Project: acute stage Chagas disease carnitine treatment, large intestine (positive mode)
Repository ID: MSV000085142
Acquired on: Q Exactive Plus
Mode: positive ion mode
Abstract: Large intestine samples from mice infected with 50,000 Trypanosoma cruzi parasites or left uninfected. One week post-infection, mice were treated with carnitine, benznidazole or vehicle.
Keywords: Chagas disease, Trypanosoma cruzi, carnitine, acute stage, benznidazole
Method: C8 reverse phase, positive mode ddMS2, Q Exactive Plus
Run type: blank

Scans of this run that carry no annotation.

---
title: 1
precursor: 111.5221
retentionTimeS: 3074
m_z: [88.005, 89.002, 97.010, 78.999, 98.008, 95.024, 56.965, 79.997, 70.066, 69.045, 79.018, 100.014, 60.045, 68.008]
relInt: [100, 58, 24, 15, 12, 12, 9, 9, 5, 5, 5, 4, 4, 4]

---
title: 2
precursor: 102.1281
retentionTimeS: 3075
m_z: [56.965, 70.013, 79.018, 102.128, 88.023, 61.008, 72.081]
relInt: [100, 44, 42, 18, 10, 9, 2]

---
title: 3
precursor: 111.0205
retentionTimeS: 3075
m_z: [88.005, 97.010, 78.999, 56.965, 111.020, 60.045, 79.018, 83.061, 87.004, 77.999]
relInt: [100, 20, 13, 6, 4, 3, 3, 2, 2, 2]

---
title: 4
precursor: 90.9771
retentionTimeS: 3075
m_z: [73.085, 65.039, 52.986, 72.924]
relInt: [100, 12, 9, 8]

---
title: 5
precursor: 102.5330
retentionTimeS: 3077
m_z: [56.965, 79.018, 70.013, 59.061, 88.023, 61.008, 58.066, 84.081, 60.082]
relInt: [100, 30, 29, 10, 4, 3, 3, 2, 2]

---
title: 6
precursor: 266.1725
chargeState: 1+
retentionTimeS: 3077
m_z: [266.173, 243.053, 56.965, 225.043, 243.090, 97.102]
relInt: [100, 6, 6, 4, 4, 3]

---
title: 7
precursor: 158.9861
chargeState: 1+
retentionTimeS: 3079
m_z: [117.960, 76.933, 97.992, 90.977, 58.961, 116.002, 94.944, 134.012, 136.008, 158.986, 135.970, 115.047, 56.965, 117.997]
relInt: [100, 53, 50, 45, 40, 39, 14, 13, 12, 12, 11, 10, 9, 8]

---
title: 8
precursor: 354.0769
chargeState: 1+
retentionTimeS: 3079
m_z: [354.076, 132.987, 244.078, 104.993, 336.066, 216.024, 62.982, 146.018, 104.009, 226.068, 172.035, 64.978, 144.039, 206.039]
relInt: [100, 82, 31, 21, 18, 13, 10, 9, 8, 7, 5, 3, 3, 2]

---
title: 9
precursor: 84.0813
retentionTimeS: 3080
m_z: [84.081, 56.050, 67.055, 55.055, 57.053, 82.066]
relInt: [100, 25, 2, 2, 2, 1]

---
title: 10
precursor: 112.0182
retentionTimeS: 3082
m_z: [89.002, 98.007, 95.024, 79.997, 69.045, 112.018, 88.005, 70.066, 84.081, 56.965, 68.008]
relInt: [100, 23, 20, 13, 6, 5, 5, 3, 2, 2, 2]

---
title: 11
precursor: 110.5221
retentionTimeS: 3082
m_z: [88.005, 87.004, 77.999, 97.010, 78.999, 69.045, 56.965, 72.938, 79.018, 83.061, 60.045, 99.014, 90.948, 96.009]
relInt: [100, 56, 29, 19, 14, 6, 4, 4, 4, 3, 3, 3, 3, 2]

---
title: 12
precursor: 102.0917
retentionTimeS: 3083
m_z: [56.965, 79.018, 70.013, 61.008, 102.092, 88.023, 74.097]
relInt: [100, 41, 40, 9, 5, 5, 3]

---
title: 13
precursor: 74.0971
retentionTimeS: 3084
m_z: [74.097, 56.050, 57.034, 57.045, 57.071, 70.066]
relInt: [100, 39, 17, 4, 1, 1]

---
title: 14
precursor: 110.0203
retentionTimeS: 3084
m_z: [87.004, 77.999, 69.045, 96.010, 90.948, 110.020, 72.938, 99.013]
relInt: [100, 53, 8, 4, 3, 3, 3, 2]

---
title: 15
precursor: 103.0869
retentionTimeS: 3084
m_z: [59.061, 56.965, 58.961, 79.018, 70.013, 80.016, 59.007, 86.060, 60.045, 71.011, 58.066, 85.076, 80.034, 91.028]
relInt: [100, 47, 11, 10, 8, 4, 4, 4, 4, 3, 3, 3, 3, 2]

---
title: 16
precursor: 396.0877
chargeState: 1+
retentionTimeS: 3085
m_z: [336.065, 396.087, 104.992, 216.024, 62.982, 104.008, 132.987, 144.039, 172.034, 286.091, 64.978, 198.050, 268.078]
relInt: [100, 54, 40, 38, 17, 13, 11, 10, 9, 5, 3, 2, 2]

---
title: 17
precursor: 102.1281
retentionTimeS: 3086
m_z: [56.965, 79.018, 70.013, 102.128, 88.024, 61.008, 74.097]
relInt: [100, 52, 41, 19, 7, 7, 4]

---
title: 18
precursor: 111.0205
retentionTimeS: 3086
m_z: [88.005, 97.010, 78.999, 56.965, 79.018, 111.020, 60.045, 83.061, 70.066]
relInt: [100, 22, 18, 4, 4, 3, 3, 3, 2]

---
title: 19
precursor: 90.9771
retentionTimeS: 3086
m_z: [73.084, 65.039, 88.860]
relInt: [100, 17, 10]

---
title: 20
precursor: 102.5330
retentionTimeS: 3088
m_z: [56.965, 70.013, 79.018, 59.061, 88.023, 74.097, 60.081, 58.066, 74.061]
relInt: [100, 40, 38, 9, 4, 3, 3, 3, 2]

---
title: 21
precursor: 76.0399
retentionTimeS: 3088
m_z: [58.066, 76.040, 59.037, 58.029]
relInt: [100, 99, 87, 18]

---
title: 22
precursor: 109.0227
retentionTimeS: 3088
m_z: [86.007, 77.002, 98.014, 82.066, 89.008, 67.055, 74.998, 56.965, 68.050, 109.023, 65.993, 81.070, 79.055, 71.941]
relInt: [100, 48, 31, 22, 20, 15, 12, 8, 7, 6, 6, 3, 3, 3]

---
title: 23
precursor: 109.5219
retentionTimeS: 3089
m_z: [87.004, 77.999, 69.045, 72.938, 96.010, 90.948, 68.994, 86.007, 77.002, 82.066]
relInt: [100, 57, 7, 4, 4, 4, 3, 3, 3, 2]

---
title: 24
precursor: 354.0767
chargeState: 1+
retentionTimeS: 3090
m_z: [354.076, 132.987, 244.079, 336.065, 104.992, 62.982, 216.024, 146.019, 104.008, 226.068, 172.034, 72.081, 64.978, 144.039]
relInt: [100, 87, 38, 22, 22, 15, 15, 13, 12, 10, 6, 3, 3, 2]

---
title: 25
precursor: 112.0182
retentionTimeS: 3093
m_z: [89.002, 98.008, 95.024, 79.997, 69.045, 88.004, 112.018, 70.066, 94.040, 101.012, 56.965, 95.061, 70.942, 59.931]
relInt: [100, 22, 21, 14, 8, 7, 7, 6, 3, 3, 2, 2, 2, 2]

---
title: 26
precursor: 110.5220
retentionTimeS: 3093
m_z: [88.005, 87.004, 77.999, 97.010, 78.999, 69.045, 56.965, 83.061, 60.045, 72.938, 79.018, 99.014, 90.948, 96.009]
relInt: [100, 47, 26, 19, 12, 5, 4, 3, 3, 3, 3, 2, 2, 2]

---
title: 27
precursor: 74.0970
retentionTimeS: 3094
m_z: [74.097, 56.050, 57.034, 57.045, 57.071, 70.066]
relInt: [100, 43, 17, 4, 1, 1]

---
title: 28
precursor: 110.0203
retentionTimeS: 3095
m_z: [87.004, 77.999, 69.045, 110.020, 72.938, 96.009, 90.948, 68.994]
relInt: [100, 57, 6, 5, 4, 4, 3, 2]

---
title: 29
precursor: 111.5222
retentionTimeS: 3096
m_z: [88.005, 89.002, 97.010, 78.999, 95.024, 79.997, 98.007, 56.965, 57.936, 60.045, 79.018, 69.045, 70.066, 68.008]
relInt: [100, 62, 26, 16, 11, 10, 10, 8, 6, 5, 5, 4, 4, 2]

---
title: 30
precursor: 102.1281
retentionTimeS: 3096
m_z: [56.965, 79.018, 70.013, 102.128, 61.008, 88.023, 58.066, 72.081]
relInt: [100, 48, 40, 15, 9, 9, 2, 2]

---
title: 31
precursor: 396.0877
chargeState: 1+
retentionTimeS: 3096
m_z: [336.066, 396.087, 216.024, 104.993, 104.008, 62.982, 132.987, 144.039, 172.035, 256.017, 268.080, 378.074, 146.019, 286.089]
relInt: [100, 51, 38, 38, 16, 15, 13, 11, 9, 3, 2, 2, 2, 2]

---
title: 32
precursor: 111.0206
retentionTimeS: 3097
m_z: [88.005, 97.010, 78.999, 56.965, 60.045, 79.018, 69.902, 111.020, 68.008, 83.061, 87.004]
relInt: [100, 19, 14, 6, 4, 4, 3, 2, 2, 2, 2]

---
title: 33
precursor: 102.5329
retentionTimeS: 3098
m_z: [56.965, 79.018, 70.013, 59.061, 61.008, 88.024, 74.097, 60.081, 84.081, 50.034]
relInt: [100, 46, 44, 18, 11, 8, 4, 3, 3, 3]

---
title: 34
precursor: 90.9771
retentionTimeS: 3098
m_z: [73.085, 65.039]
relInt: [100, 36]

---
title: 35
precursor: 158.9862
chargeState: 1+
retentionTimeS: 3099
m_z: [117.960, 76.933, 97.992, 90.977, 58.961, 116.002, 94.944, 135.970, 134.013, 158.986, 136.008, 56.965, 115.047, 139.018]
relInt: [100, 52, 42, 38, 30, 29, 14, 12, 11, 11, 10, 9, 9, 8]

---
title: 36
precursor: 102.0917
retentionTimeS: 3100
m_z: [56.965, 79.018, 70.013, 61.008, 102.092, 88.023, 74.097]
relInt: [100, 43, 39, 8, 6, 5, 4]

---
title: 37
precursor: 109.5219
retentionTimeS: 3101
m_z: [87.004, 77.999, 69.045, 96.010, 72.938, 86.007, 90.948, 98.014, 68.050, 82.066, 93.045]
relInt: [100, 53, 8, 5, 4, 3, 2, 2, 2, 2, 2]

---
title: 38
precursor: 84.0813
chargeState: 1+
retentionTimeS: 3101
m_z: [84.081, 56.050, 67.055, 55.055, 57.054, 82.066]
relInt: [100, 25, 2, 2, 1, 1]

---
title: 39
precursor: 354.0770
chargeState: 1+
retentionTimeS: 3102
m_z: [354.076, 132.987, 244.079, 336.065, 104.993, 216.024, 62.982, 146.019, 226.068, 104.008, 172.034, 64.978, 72.081, 144.040]
relInt: [100, 89, 39, 22, 18, 14, 13, 10, 9, 9, 7, 3, 3, 3]

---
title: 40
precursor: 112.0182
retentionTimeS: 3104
m_z: [89.002, 95.024, 98.008, 79.997, 112.018, 88.005, 69.045, 70.942, 70.066, 84.081, 94.040, 56.965, 101.011]
relInt: [100, 22, 21, 12, 8, 7, 6, 3, 3, 3, 3, 2, 2]

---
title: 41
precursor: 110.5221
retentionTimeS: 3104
m_z: [88.005, 87.004, 77.999, 97.010, 78.999, 56.966, 69.045, 79.018, 72.938, 60.045, 83.061, 96.010, 90.948, 99.014]
relInt: [100, 54, 30, 20, 12, 5, 5, 4, 4, 4, 3, 3, 2, 2]

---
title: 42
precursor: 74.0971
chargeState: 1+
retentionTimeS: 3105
m_z: [74.097, 56.050, 57.034, 57.045, 57.070]
relInt: [100, 41, 17, 3, 1]

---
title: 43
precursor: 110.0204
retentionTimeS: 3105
m_z: [87.004, 77.999, 69.045, 96.009, 72.938, 110.020, 90.948, 68.994]
relInt: [100, 56, 8, 4, 4, 3, 3, 2]

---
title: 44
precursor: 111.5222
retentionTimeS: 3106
m_z: [88.005, 89.002, 97.010, 78.999, 95.024, 98.007, 79.997, 56.965, 69.045, 70.066, 79.018, 60.045]
relInt: [100, 53, 19, 13, 11, 11, 10, 8, 5, 5, 4, 3]

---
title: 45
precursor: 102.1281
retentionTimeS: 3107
m_z: [56.965, 79.018, 70.013, 102.128, 88.023, 61.008]
relInt: [100, 49, 49, 17, 10, 7]

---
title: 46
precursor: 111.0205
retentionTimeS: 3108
m_z: [88.005, 78.999, 97.010, 56.965, 60.045, 79.018, 111.020, 83.061]
relInt: [100, 16, 15, 6, 4, 4, 4, 2]

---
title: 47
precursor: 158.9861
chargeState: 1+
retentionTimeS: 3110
m_z: [117.960, 76.933, 97.992, 90.977, 58.961, 116.002, 94.944, 115.047, 135.970, 134.012, 158.986, 136.008, 117.998, 56.965]
relInt: [100, 57, 41, 40, 37, 34, 15, 14, 12, 11, 11, 10, 9, 8]

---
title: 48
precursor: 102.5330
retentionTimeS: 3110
m_z: [56.965, 79.018, 70.013, 59.061, 61.008, 88.023, 74.060, 84.081, 72.081]
relInt: [100, 44, 26, 12, 8, 4, 3, 3, 3]

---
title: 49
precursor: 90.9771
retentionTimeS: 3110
m_z: [73.085, 65.039, 57.925, 71.056]
relInt: [100, 15, 8, 8]

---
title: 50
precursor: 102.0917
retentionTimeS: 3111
m_z: [56.965, 79.018, 70.013, 102.092, 61.008, 88.023, 70.964]
relInt: [100, 49, 46, 9, 9, 7, 2]

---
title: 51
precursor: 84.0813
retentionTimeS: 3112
m_z: [84.081, 56.050, 67.055, 55.055, 57.053, 82.065, 69.058]
relInt: [100, 22, 2, 2, 1, 1, 1]

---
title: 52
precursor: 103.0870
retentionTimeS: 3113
m_z: [59.061, 56.965, 79.018, 58.961, 70.013, 80.016, 60.045, 71.011, 91.028, 85.076, 100.025, 73.085, 80.035, 86.061]
relInt: [100, 60, 16, 14, 10, 6, 5, 5, 5, 4, 4, 2, 2, 2]

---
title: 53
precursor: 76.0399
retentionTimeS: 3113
m_z: [58.066, 76.040, 59.037, 58.029, 70.749]
relInt: [100, 98, 88, 16, 3]

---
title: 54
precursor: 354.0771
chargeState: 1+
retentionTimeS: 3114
m_z: [354.076, 132.987, 244.078, 336.066, 104.993, 62.982, 216.024, 146.019, 104.008, 226.068, 172.034, 144.039, 72.081, 64.978]
relInt: [100, 79, 35, 22, 18, 15, 14, 13, 10, 8, 7, 3, 3, 3]

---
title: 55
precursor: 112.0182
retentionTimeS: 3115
m_z: [89.002, 95.024, 98.007, 79.997, 112.018, 69.045, 88.005, 84.081, 94.040, 70.066, 101.011, 56.965]
relInt: [100, 20, 20, 8, 7, 6, 5, 3, 3, 3, 2, 2]

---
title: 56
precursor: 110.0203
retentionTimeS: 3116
m_z: [87.004, 77.999, 69.045, 72.938, 110.020, 96.010, 90.948]
relInt: [100, 54, 7, 5, 4, 3, 3]

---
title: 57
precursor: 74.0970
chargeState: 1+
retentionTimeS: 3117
m_z: [74.097, 56.050, 57.034, 57.045, 57.071]
relInt: [100, 42, 16, 4, 1]

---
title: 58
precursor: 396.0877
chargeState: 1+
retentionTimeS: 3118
m_z: [336.066, 396.087, 104.992, 216.024, 62.982, 132.987, 104.008, 144.039, 172.034, 268.079, 146.019, 286.088, 64.978, 154.969]
relInt: [100, 54, 38, 37, 18, 12, 11, 11, 8, 3, 3, 3, 3, 3]

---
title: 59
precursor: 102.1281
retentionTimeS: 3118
m_z: [56.965, 79.018, 70.013, 102.128, 61.008, 88.024, 60.081, 72.081, 74.097]
relInt: [100, 45, 36, 15, 9, 7, 3, 3, 3]

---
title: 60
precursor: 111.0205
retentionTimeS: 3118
m_z: [88.005, 97.010, 78.999, 56.965, 79.018, 111.020, 60.045, 87.004]
relInt: [100, 21, 15, 4, 4, 3, 3, 3]

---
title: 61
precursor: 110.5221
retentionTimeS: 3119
m_z: [88.005, 87.004, 77.999, 97.010, 78.999, 69.045, 56.965, 79.018, 83.061, 72.938, 60.045, 96.010, 90.948, 99.013]
relInt: [100, 51, 28, 17, 12, 6, 4, 4, 3, 3, 3, 3, 3, 2]

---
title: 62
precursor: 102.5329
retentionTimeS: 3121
m_z: [56.965, 70.013, 79.018, 59.061, 88.023, 58.066]
relInt: [100, 34, 32, 9, 4, 2]

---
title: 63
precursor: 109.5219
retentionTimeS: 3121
m_z: [87.004, 77.999, 69.045, 86.007, 96.010, 72.938, 90.948, 68.994, 82.066, 77.002]
relInt: [100, 56, 9, 4, 4, 4, 3, 2, 2, 2]

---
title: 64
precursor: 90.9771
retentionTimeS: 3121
m_z: [73.085, 65.039, 70.986, 86.911, 84.096]
relInt: [100, 13, 8, 8, 7]

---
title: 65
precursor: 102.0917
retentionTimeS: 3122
m_z: [56.965, 79.018, 70.013, 88.023, 61.008, 102.092]
relInt: [100, 46, 41, 8, 7, 5]

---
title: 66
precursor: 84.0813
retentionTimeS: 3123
m_z: [84.081, 56.050, 67.055, 55.055, 57.054, 57.071]
relInt: [100, 23, 2, 2, 1, 1]

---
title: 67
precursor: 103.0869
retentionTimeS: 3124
m_z: [59.061, 56.965, 79.018, 58.961, 70.013, 80.016, 60.045, 91.028, 71.011, 100.024, 88.024, 68.012, 86.060, 82.014]
relInt: [100, 81, 22, 17, 13, 8, 6, 6, 6, 5, 4, 4, 4, 2]

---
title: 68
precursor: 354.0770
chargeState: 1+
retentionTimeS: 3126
m_z: [354.076, 132.987, 244.078, 336.066, 104.992, 62.982, 216.024, 146.018, 226.067, 104.008, 172.035, 144.039, 64.978, 72.081]
relInt: [100, 97, 41, 29, 21, 21, 14, 14, 11, 10, 6, 5, 3, 3]

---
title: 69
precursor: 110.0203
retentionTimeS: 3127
m_z: [87.004, 77.999, 69.045, 110.020, 96.009, 72.938, 68.994]
relInt: [100, 51, 7, 3, 3, 3, 2]

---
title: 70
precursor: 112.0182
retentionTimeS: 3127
m_z: [89.002, 95.024, 98.007, 79.997, 112.018, 69.045, 88.005, 70.066, 94.040, 95.061, 101.011, 84.081]
relInt: [100, 23, 20, 11, 7, 6, 6, 5, 3, 3, 2, 2]

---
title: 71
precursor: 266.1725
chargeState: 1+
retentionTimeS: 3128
m_z: [266.172, 243.054, 243.091, 56.965, 134.032, 242.979, 136.061, 224.968, 64.978, 104.107, 182.010, 212.054, 148.158]
relInt: [100, 9, 6, 5, 4, 3, 3, 3, 3, 3, 3, 3, 2]

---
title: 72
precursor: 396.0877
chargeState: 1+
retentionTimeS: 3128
m_z: [336.066, 396.087, 104.992, 216.024, 62.982, 104.008, 132.987, 69.971, 144.039, 172.034, 290.061, 286.088, 268.078, 214.991]
relInt: [100, 53, 40, 38, 21, 14, 14, 11, 8, 8, 7, 3, 3, 2]

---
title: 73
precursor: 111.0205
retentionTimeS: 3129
m_z: [88.005, 97.010, 78.999, 56.965, 79.018, 60.045, 83.061, 111.020, 70.066]
relInt: [100, 20, 14, 5, 5, 4, 4, 3, 2]

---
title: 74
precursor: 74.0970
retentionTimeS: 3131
m_z: [74.097, 56.050, 57.034, 57.045, 57.071, 70.066]
relInt: [100, 38, 16, 4, 1, 1]

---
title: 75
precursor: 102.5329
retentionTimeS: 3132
m_z: [56.965, 70.013, 79.018, 59.061, 88.024, 61.008, 74.097, 60.081, 84.081, 72.081]
relInt: [100, 39, 38, 13, 7, 3, 3, 3, 2, 2]

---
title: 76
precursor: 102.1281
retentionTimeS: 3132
m_z: [56.965, 70.013, 79.018, 102.128, 61.008, 88.023]
relInt: [100, 44, 42, 15, 6, 5]

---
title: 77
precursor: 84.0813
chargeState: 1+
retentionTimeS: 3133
m_z: [84.081, 56.050, 67.055, 57.054, 55.055, 82.066]
relInt: [100, 24, 2, 1, 1, 1]

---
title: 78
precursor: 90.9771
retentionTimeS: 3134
m_z: [73.085, 65.039, 90.976]
relInt: [100, 23, 12]

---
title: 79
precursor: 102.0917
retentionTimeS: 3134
m_z: [56.965, 79.018, 70.013, 61.008, 88.023, 102.091]
relInt: [100, 40, 38, 9, 7, 6]

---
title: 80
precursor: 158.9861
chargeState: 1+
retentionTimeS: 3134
m_z: [117.960, 76.933, 97.992, 90.977, 58.961, 116.002, 94.944, 158.986, 134.012, 136.008, 56.965, 135.970, 117.997, 115.047]
relInt: [100, 52, 49, 39, 34, 33, 13, 12, 11, 10, 10, 9, 8, 8]

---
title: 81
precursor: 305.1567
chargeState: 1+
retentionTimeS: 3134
m_z: [305.156, 64.978, 168.935, 113.060, 236.922, 56.965, 114.063, 98.975, 62.982]
relInt: [100, 14, 7, 6, 4, 3, 3, 2, 2]

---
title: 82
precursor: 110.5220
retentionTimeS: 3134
m_z: [88.005, 87.004, 77.999, 97.010, 78.999, 69.045, 79.018, 56.965, 60.045, 83.061, 72.938, 96.009]
relInt: [100, 50, 27, 19, 13, 6, 5, 5, 4, 3, 3, 2]

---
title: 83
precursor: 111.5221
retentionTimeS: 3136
m_z: [88.005, 89.002, 97.010, 78.999, 95.024, 98.007, 79.997, 56.965, 69.045, 79.018, 60.045, 70.066]
relInt: [100, 53, 20, 14, 13, 13, 7, 7, 6, 4, 4, 3]

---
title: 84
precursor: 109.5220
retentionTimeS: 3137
m_z: [87.004, 77.999, 69.045, 72.938, 96.009, 90.948, 86.007, 68.994, 77.002]
relInt: [100, 57, 7, 5, 4, 4, 3, 2, 2]

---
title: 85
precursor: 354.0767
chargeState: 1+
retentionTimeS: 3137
m_z: [354.076, 132.987, 244.078, 336.066, 104.993, 62.982, 216.024, 226.067, 104.008, 146.019, 172.034, 64.978, 144.039, 72.081]
relInt: [100, 80, 34, 25, 20, 17, 13, 12, 9, 9, 5, 3, 3, 3]

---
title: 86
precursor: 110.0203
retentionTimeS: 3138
m_z: [87.004, 77.999, 69.045, 96.010, 72.938, 110.020, 90.948, 68.994]
relInt: [100, 53, 7, 5, 4, 3, 2, 2]

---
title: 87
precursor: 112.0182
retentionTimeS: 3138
m_z: [89.002, 98.007, 95.024, 79.997, 69.045, 112.018, 88.005, 70.066, 101.012, 94.040, 68.008]
relInt: [100, 19, 18, 10, 8, 6, 6, 4, 3, 2, 2]

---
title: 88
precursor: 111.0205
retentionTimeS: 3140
m_z: [88.005, 97.010, 78.999, 56.965, 60.045, 79.018, 111.020]
relInt: [100, 19, 16, 8, 4, 3, 3]

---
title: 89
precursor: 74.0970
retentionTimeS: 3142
m_z: [74.097, 56.050, 57.034, 57.045, 57.071]
relInt: [100, 40, 15, 4, 1]

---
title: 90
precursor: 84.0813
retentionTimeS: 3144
m_z: [84.081, 56.050, 55.055, 67.055, 57.053, 82.065]
relInt: [100, 24, 2, 2, 1, 1]

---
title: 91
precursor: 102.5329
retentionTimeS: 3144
m_z: [56.965, 70.013, 79.018, 59.061, 70.035, 61.008, 72.081, 88.024, 74.097, 60.081]
relInt: [100, 34, 30, 13, 11, 10, 4, 4, 3, 3]
